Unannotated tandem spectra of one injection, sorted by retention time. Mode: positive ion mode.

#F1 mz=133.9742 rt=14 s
92.9037|999
115.9640|450
116.9718|395
74.9377|327
92.9481|325
110.9142|218
133.9744|196
128.9247|99
110.9586|80
57.9352|60

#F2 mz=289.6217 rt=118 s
239.1088|999
176.0913|945
120.0806|903
84.0807|839
70.0653|743
86.0963|566
129.1022|538
252.1185|492
85.0283|339
73.0288|328

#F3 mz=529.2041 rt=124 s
529.2037|999
282.1081|152
70.0653|131
236.1022|104
248.1009|103
84.0807|92
511.1900|92
500.4215|64
256.0523|60
256.1972|58

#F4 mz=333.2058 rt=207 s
333.2107|999
86.0965|600
315.1949|565
93.0698|562
224.0787|533
105.0698|501
149.0959|479
79.0543|473
81.0700|468
297.1844|457

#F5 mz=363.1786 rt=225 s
363.1770|999
107.0492|121
109.0648|113
79.0545|102
137.0596|98
81.0700|97
69.0701|95
345.1667|91
147.0801|88
91.0542|88

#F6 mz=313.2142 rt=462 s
313.2136|999
95.0853|139
71.0858|125
81.0698|117
57.0703|97
145.1007|89
83.0855|74
109.1009|72
159.1175|68
67.0545|63

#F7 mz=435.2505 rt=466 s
435.2492|999
327.1920|242
91.8653|81
91.8704|50
72.0330|31

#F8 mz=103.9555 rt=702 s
62.9295|999
60.0813|69

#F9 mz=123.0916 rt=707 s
123.0916|999
82.0653|25
72.9374|12
90.9477|10
67.0545|7
95.0605|6

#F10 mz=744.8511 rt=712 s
200.9522|999
64.9778|460
336.9281|237
158.9639|57
90.9765|54
404.9171|52
226.9509|52
251.2172|29
359.6715|27
162.1613|26

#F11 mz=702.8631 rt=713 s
226.9513|999
90.9766|512
158.9641|450
362.9265|131
540.5475|61
490.4176|58
153.0087|41
170.9182|40
128.8511|40
123.0960|37

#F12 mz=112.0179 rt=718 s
89.0020|999
70.9421|531
98.0072|455
88.9524|403
106.9628|116
95.0603|61
88.0043|52
79.9966|29
97.0095|28

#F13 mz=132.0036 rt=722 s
72.9374|999
90.9477|830
113.9637|753
122.0192|555
88.0043|480
90.9032|313
99.0032|309
62.9294|263
108.9583|240
97.0094|234

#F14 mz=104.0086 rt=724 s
97.0076|999
62.9294|520
78.9972|138
99.0032|82
60.9869|53

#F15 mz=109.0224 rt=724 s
67.9352|999
86.0065|405
85.9455|60
77.0013|58
103.9560|39
95.0117|38
68.9430|35
51.9405|22

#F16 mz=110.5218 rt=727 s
87.0041|999
88.0042|176
77.9989|149
96.0093|77
97.0095|75
90.9476|41
72.9373|33
69.9336|24
108.9583|21

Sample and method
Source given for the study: environmental samples
MS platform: Q Exactive
Study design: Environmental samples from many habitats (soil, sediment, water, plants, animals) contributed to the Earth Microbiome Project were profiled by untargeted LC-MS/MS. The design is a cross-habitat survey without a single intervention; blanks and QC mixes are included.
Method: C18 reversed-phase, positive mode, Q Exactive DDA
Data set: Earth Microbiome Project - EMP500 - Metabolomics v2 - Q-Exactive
